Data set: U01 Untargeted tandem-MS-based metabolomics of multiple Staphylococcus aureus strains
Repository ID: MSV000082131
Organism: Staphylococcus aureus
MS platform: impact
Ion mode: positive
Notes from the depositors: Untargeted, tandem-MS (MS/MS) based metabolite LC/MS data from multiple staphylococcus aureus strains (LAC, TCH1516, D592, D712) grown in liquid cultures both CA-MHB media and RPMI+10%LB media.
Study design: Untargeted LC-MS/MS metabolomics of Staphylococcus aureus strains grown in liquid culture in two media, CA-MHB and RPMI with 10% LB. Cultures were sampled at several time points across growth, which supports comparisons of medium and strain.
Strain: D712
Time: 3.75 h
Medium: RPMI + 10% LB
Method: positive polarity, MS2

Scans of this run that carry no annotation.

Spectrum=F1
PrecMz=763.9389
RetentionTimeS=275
{173.1373, 17}
{198.1257, 12}
{215.1492, 100}
{216.1508, 16}
{226.1043, 24}
{226.1319, 16}
{229.1706, 11}
{244.1562, 12}
{340.1060, 12}
{340.1548, 25}
{340.1920, 28}
{357.2197, 26}
{453.2829, 20}
{636.3891, 14}
{638.3191, 14}
{638.3974, 20}
{653.3569, 14}
{663.8138, 14}
{663.8873, 11}
{663.9451, 12}
{664.3272, 14}
{664.4048, 18}

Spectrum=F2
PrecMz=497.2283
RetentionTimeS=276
{101.0763, 18}
{116.0710, 100}
{120.0867, 17}
{136.0780, 40}
{147.0699, 15}
{185.0625, 22}
{212.0687, 19}
{226.1181, 19}
{229.1628, 24}
{230.0820, 28}
{231.0643, 20}
{231.0891, 16}
{233.1314, 52}
{234.1592, 16}
{248.0904, 20}
{261.1167, 18}
{313.1276, 14}
{358.1544, 33}
{359.1237, 20}
{359.1558, 15}
{391.1801, 16}
{438.1761, 14}

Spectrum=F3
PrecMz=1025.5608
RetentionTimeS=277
{199.1440, 3}
{245.1175, 8}
{342.1837, 12}
{355.1674, 6}
{356.1554, 4}
{373.1747, 7}
{455.2697, 14}
{456.2762, 4}
{472.2964, 4}
{486.2765, 5}
{555.3315, 4}
{583.3297, 38}
{584.3326, 14}
{653.4034, 10}
{654.4139, 4}
{682.3992, 6}
{781.4616, 41}
{782.4648, 19}
{783.4623, 5}
{827.4310, 100}
{828.4324, 44}
{829.4483, 10}

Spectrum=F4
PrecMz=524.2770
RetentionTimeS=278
{120.0808, 16}
{167.1225, 9}
{171.1211, 9}
{171.1458, 62}
{195.1133, 10}
{199.1424, 19}
{217.1287, 23}
{229.1508, 9}
{245.1105, 100}
{246.1319, 21}
{342.1757, 26}
{343.1876, 8}
{358.2121, 12}
{376.6891, 29}
{377.1870, 20}
{425.2051, 54}
{425.7020, 17}
{427.2708, 16}
{428.2702, 8}
{455.2628, 35}
{472.2867, 17}
{508.2419, 18}

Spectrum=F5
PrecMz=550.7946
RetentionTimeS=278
{133.0576, 10}
{136.0745, 37}
{155.0786, 41}
{183.1472, 36}
{184.1505, 8}
{211.1462, 6}
{213.0877, 18}
{217.1331, 19}
{230.1136, 100}
{231.1129, 11}
{233.1295, 7}
{235.1426, 23}
{240.1740, 12}
{245.1230, 9}
{252.1311, 15}
{263.1355, 7}
{268.1583, 4}
{337.2239, 50}
{338.2153, 10}
{365.2267, 19}
{399.2063, 13}
{512.2861, 5}

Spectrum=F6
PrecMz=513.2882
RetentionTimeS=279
{120.0797, 22}
{126.0529, 7}
{167.1164, 8}
{171.1477, 23}
{181.0967, 5}
{195.1118, 17}
{199.1437, 7}
{209.0907, 9}
{217.1331, 30}
{218.1346, 5}
{227.1027, 6}
{233.1630, 6}
{245.1155, 100}
{246.1199, 11}
{342.1810, 38}
{343.1838, 8}
{358.2122, 12}
{427.2713, 19}
{455.2651, 29}
{456.2707, 11}
{472.2916, 16}
{486.2675, 7}

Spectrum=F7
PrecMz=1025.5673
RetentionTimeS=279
{199.1439, 4}
{245.1113, 8}
{342.1797, 10}
{355.1618, 5}
{373.1704, 6}
{455.2628, 8}
{472.2953, 3}
{486.2682, 3}
{555.3187, 3}
{583.3229, 35}
{584.3243, 11}
{653.4009, 9}
{654.4124, 3}
{682.3924, 5}
{730.3782, 3}
{781.4584, 44}
{782.4646, 21}
{783.4740, 4}
{827.4269, 100}
{828.4315, 48}
{829.4303, 11}
{1025.5710, 59}

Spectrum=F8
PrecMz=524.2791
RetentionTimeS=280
{120.0844, 23}
{126.0526, 13}
{171.1466, 77}
{188.1494, 11}
{195.1123, 14}
{199.1439, 14}
{217.1396, 26}
{229.1465, 38}
{233.1652, 11}
{245.1185, 100}
{273.1258, 12}
{342.1761, 48}
{358.2224, 10}
{376.6833, 44}
{410.2475, 11}
{425.2010, 58}
{425.6958, 14}
{426.1990, 13}
{455.2745, 27}
{480.2655, 16}
{486.2630, 23}
{508.2555, 33}

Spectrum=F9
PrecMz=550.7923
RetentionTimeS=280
{120.0790, 3}
{133.0606, 5}
{136.0751, 29}
{155.0818, 32}
{156.0836, 4}
{183.1481, 29}
{184.1526, 4}
{213.0870, 20}
{217.1329, 22}
{230.1123, 100}
{231.1172, 10}
{235.1440, 22}
{240.1691, 10}
{245.1276, 14}
{252.1321, 21}
{263.1386, 9}
{337.2213, 38}
{338.2291, 8}
{365.2167, 23}
{366.2188, 5}
{399.1994, 8}
{484.2950, 4}

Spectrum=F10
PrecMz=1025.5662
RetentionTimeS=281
{245.1113, 6}
{342.1800, 7}
{355.1646, 4}
{373.1757, 4}
{455.2649, 11}
{472.2889, 3}
{486.2630, 4}
{555.3491, 3}
{583.3252, 30}
{584.3261, 10}
{585.3376, 2}
{653.4047, 7}
{654.4033, 3}
{682.4066, 3}
{730.3870, 2}
{781.4626, 40}
{782.4692, 21}
{783.4712, 7}
{827.4339, 100}
{828.4416, 40}
{829.4376, 10}
{1025.5696, 78}

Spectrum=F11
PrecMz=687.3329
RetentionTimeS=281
{167.0795, 8}
{171.0758, 4}
{183.1485, 4}
{185.0917, 6}
{189.0810, 5}
{212.1019, 23}
{217.0815, 24}
{229.1532, 100}
{230.1580, 10}
{288.1171, 7}
{309.1428, 8}
{314.1452, 4}
{326.1767, 4}
{332.1557, 3}
{343.1971, 4}
{419.1928, 4}
{440.2519, 18}
{516.2134, 5}
{534.2162, 21}
{535.2289, 6}
{601.2572, 3}
{647.3078, 6}

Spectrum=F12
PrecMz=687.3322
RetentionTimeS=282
{167.0824, 10}
{183.1482, 5}
{184.1087, 5}
{185.0913, 7}
{189.0869, 6}
{195.0743, 4}
{212.1024, 21}
{217.0809, 22}
{229.1540, 100}
{230.1568, 12}
{288.1195, 9}
{309.1446, 7}
{314.1503, 4}
{343.1973, 5}
{419.1859, 4}
{440.2507, 14}
{516.2070, 6}
{534.2184, 17}
{535.2229, 5}
{605.2574, 4}
{619.2975, 3}
{647.3033, 5}

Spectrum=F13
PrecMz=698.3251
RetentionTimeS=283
{157.0940, 5}
{167.0796, 9}
{171.0798, 4}
{183.1501, 5}
{189.0857, 7}
{195.0781, 4}
{212.1005, 16}
{217.0811, 35}
{218.0888, 4}
{229.1524, 100}
{230.1604, 13}
{288.1146, 8}
{309.1473, 10}
{314.1484, 4}
{419.2018, 4}
{440.2511, 14}
{441.2426, 5}
{462.2309, 5}
{534.2160, 12}
{554.7596, 6}
{590.2929, 4}
{647.3000, 5}

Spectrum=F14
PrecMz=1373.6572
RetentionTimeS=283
{212.0992, 9}
{229.1539, 20}
{440.2520, 38}
{441.2527, 11}
{534.2413, 8}
{553.3253, 8}
{619.2260, 3}
{647.3056, 4}
{755.3937, 5}
{821.3227, 10}
{906.4142, 6}
{907.4067, 4}
{916.3910, 10}
{917.4230, 7}
{934.4012, 44}
{935.4064, 21}
{936.4030, 6}
{936.4629, 4}
{1086.5278, 5}
{1145.4937, 9}
{1146.5039, 4}
{1373.6516, 100}

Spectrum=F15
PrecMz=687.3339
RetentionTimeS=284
{167.0786, 14}
{183.1516, 5}
{184.1065, 7}
{185.0918, 11}
{189.0837, 7}
{195.0733, 6}
{212.1008, 24}
{213.1105, 7}
{217.0799, 29}
{229.1526, 100}
{230.1548, 13}
{288.1131, 8}
{309.1493, 11}
{314.1427, 5}
{343.1990, 5}
{419.1837, 5}
{440.2513, 14}
{441.2514, 6}
{516.2045, 5}
{534.2214, 20}
{535.2361, 8}
{647.3113, 6}

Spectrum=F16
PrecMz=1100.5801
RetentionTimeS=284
{217.1290, 6}
{230.1085, 12}
{245.1270, 8}
{263.1362, 8}
{337.2196, 19}
{338.2206, 7}
{360.1917, 10}
{365.2178, 37}
{366.2188, 7}
{440.2426, 6}
{577.3065, 7}
{594.3246, 91}
{595.3265, 29}
{596.3222, 6}
{609.3416, 16}
{610.3521, 5}
{838.4437, 31}
{839.4111, 8}
{839.4574, 13}
{871.4895, 16}
{872.4796, 7}
{1100.5825, 100}

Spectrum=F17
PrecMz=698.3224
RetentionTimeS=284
{167.0824, 10}
{171.0726, 7}
{185.0920, 11}
{189.0866, 15}
{211.1430, 7}
{212.0984, 15}
{217.0829, 46}
{218.0765, 9}
{229.1517, 100}
{230.1103, 6}
{230.1549, 14}
{288.1156, 12}
{309.1387, 7}
{312.1166, 5}
{419.2089, 5}
{440.2464, 7}
{462.2264, 5}
{534.2160, 11}
{535.2140, 6}
{554.7736, 16}
{555.2872, 5}
{648.3038, 5}

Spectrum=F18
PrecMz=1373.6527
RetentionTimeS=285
{212.1081, 12}
{229.1566, 39}
{230.1510, 7}
{440.2471, 68}
{441.2352, 15}
{534.2117, 16}
{553.3337, 10}
{619.2847, 6}
{730.3016, 5}
{821.3260, 13}
{822.3207, 6}
{906.4326, 7}
{916.3894, 19}
{917.3798, 5}
{934.3893, 65}
{935.4174, 29}
{936.4070, 11}
{1087.5562, 7}
{1145.4393, 6}
{1145.4814, 6}
{1146.4585, 7}
{1373.6471, 100}

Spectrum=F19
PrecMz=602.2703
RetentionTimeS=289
{86.1026, 4}
{116.0705, 23}
{120.0860, 5}
{167.0808, 15}
{168.0831, 5}
{183.1431, 5}
{215.0798, 7}
{217.1350, 100}
{218.1384, 9}
{230.1059, 8}
{243.0920, 5}
{245.1269, 40}
{246.1229, 6}
{257.1012, 10}
{263.1520, 14}
{326.2117, 4}
{340.1205, 27}
{341.1468, 7}
{360.1766, 12}
{360.2086, 10}
{459.1841, 5}
{459.2200, 4}

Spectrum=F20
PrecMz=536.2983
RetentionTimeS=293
{98.0733, 7}
{101.0745, 8}
{126.0573, 10}
{130.0592, 7}
{166.0998, 8}
{169.1373, 11}
{183.1097, 8}
{195.1064, 8}
{212.1456, 7}
{213.1153, 11}
{227.1726, 8}
{229.1514, 100}
{230.1563, 15}
{241.1272, 7}
{254.1268, 9}
{288.1016, 7}
{310.1551, 7}
{326.2088, 88}
{327.2125, 9}
{363.1505, 9}
{363.6818, 7}
{485.2124, 8}

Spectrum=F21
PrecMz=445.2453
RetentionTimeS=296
{120.0882, 27}
{127.0798, 21}
{136.0781, 71}
{155.0803, 30}
{217.1299, 78}
{218.1320, 24}
{229.1395, 100}
{230.1528, 16}
{235.1268, 33}
{235.1680, 23}
{245.1227, 61}
{252.1146, 12}
{252.1352, 11}
{263.1276, 15}
{263.1555, 12}
{272.8414, 11}
{286.1713, 28}
{337.1946, 11}
{383.2069, 24}
{383.2401, 14}
{384.2083, 11}
{399.1919, 26}

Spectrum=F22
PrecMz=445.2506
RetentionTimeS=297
{120.0859, 18}
{127.0981, 16}
{136.0790, 92}
{155.0790, 35}
{155.1033, 13}
{156.0956, 11}
{183.1480, 17}
{217.1176, 46}
{217.1421, 45}
{218.1262, 12}
{229.1479, 100}
{230.1705, 20}
{235.1306, 27}
{245.1127, 31}
{254.1412, 12}
{263.1349, 23}
{286.1690, 19}
{302.1985, 10}
{383.2275, 27}
{384.2313, 11}
{399.1866, 20}
{399.2170, 15}

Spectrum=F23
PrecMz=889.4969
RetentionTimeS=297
{155.0744, 5}
{217.1316, 10}
{229.1513, 27}
{230.1570, 3}
{245.1254, 11}
{263.1362, 9}
{286.1739, 11}
{286.1946, 10}
{360.1843, 6}
{365.1928, 3}
{383.2303, 100}
{384.2356, 18}
{399.2055, 7}
{479.2416, 3}
{507.2594, 5}
{530.2993, 7}
{627.3432, 42}
{628.3612, 14}
{628.4205, 5}
{629.3657, 4}
{661.3513, 5}
{889.4927, 26}

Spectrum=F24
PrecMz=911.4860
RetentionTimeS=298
{189.0774, 29}
{214.0349, 29}
{215.1290, 40}
{229.1395, 56}
{229.1644, 37}
{245.1467, 29}
{288.0960, 30}
{308.1770, 36}
{326.3019, 29}
{361.1822, 33}
{405.2030, 47}
{423.1377, 32}
{428.2213, 39}
{472.2099, 33}
{501.3651, 33}
{558.8549, 31}
{594.2872, 30}
{697.2622, 28}
{733.7314, 29}
{798.3705, 100}
{799.3829, 38}
{865.0284, 33}

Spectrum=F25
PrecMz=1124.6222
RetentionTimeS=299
{342.1819, 12}
{344.1768, 13}
{454.2292, 5}
{455.2632, 14}
{456.2641, 4}
{472.2378, 12}
{472.2855, 7}
{555.3367, 5}
{583.3212, 44}
{584.3236, 14}
{585.3205, 5}
{653.3962, 8}
{654.3955, 5}
{682.3841, 6}
{781.4499, 48}
{782.4525, 25}
{783.4572, 6}
{926.4870, 100}
{926.7989, 6}
{927.4942, 54}
{928.4921, 13}
{1124.6349, 99}

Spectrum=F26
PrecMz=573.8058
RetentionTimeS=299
{171.1473, 51}
{199.1105, 31}
{199.1423, 23}
{217.1310, 20}
{227.1028, 36}
{229.1170, 12}
{245.1221, 25}
{326.1744, 12}
{342.1789, 34}
{344.1809, 54}
{345.1824, 11}
{425.2035, 11}
{426.2169, 27}
{426.7232, 11}
{427.2657, 14}
{455.2642, 36}
{456.2736, 13}
{472.2934, 16}
{474.7473, 100}
{475.2485, 56}
{475.7485, 19}
{555.3297, 11}

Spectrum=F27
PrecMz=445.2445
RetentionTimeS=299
{120.0818, 6}
{127.0898, 16}
{136.0771, 100}
{155.0845, 33}
{183.1373, 6}
{217.1335, 44}
{218.1172, 6}
{229.1613, 46}
{230.1420, 8}
{235.1345, 19}
{235.1559, 18}
{245.1313, 26}
{286.1740, 19}
{302.1505, 9}
{383.1804, 12}
{383.2155, 14}
{383.2624, 13}
{399.1468, 7}
{399.2131, 17}
{399.2575, 7}
{400.2171, 9}
{401.2818, 6}

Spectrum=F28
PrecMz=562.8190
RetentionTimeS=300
{120.0821, 45}
{171.1506, 75}
{183.1143, 15}
{195.1150, 25}
{199.1091, 75}
{199.1418, 28}
{217.1379, 48}
{227.1032, 75}
{229.1179, 46}
{245.1297, 71}
{326.1749, 19}
{342.1850, 86}
{343.1897, 20}
{344.1786, 67}
{345.1799, 17}
{358.2162, 22}
{427.2751, 45}
{455.2686, 100}
{456.2706, 26}
{472.2943, 50}
{486.2734, 19}
{555.3313, 28}

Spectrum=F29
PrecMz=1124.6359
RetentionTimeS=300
{342.1794, 10}
{344.1790, 9}
{454.2267, 5}
{455.2658, 11}
{472.2410, 11}
{472.2838, 5}
{555.3360, 3}
{583.3245, 34}
{584.3243, 12}
{585.3231, 3}
{653.3995, 8}
{654.4070, 3}
{682.3811, 4}
{781.4579, 55}
{782.4636, 24}
{783.4684, 6}
{827.4308, 5}
{909.4794, 3}
{926.4937, 100}
{927.4974, 49}
{928.5013, 15}
{1124.6326, 94}

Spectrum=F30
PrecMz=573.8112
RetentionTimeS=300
{120.0777, 23}
{171.1496, 73}
{195.1138, 17}
{199.1068, 47}
{199.1421, 50}
{217.1330, 39}
{227.1004, 51}
{229.1167, 21}
{245.1298, 48}
{342.1824, 53}
{344.1823, 55}
{345.1878, 15}
{426.2223, 49}
{427.2714, 19}
{455.2688, 67}
{456.2649, 19}
{472.2982, 35}
{473.3002, 16}
{474.7472, 100}
{475.2518, 59}
{475.7497, 22}
{486.2772, 16}
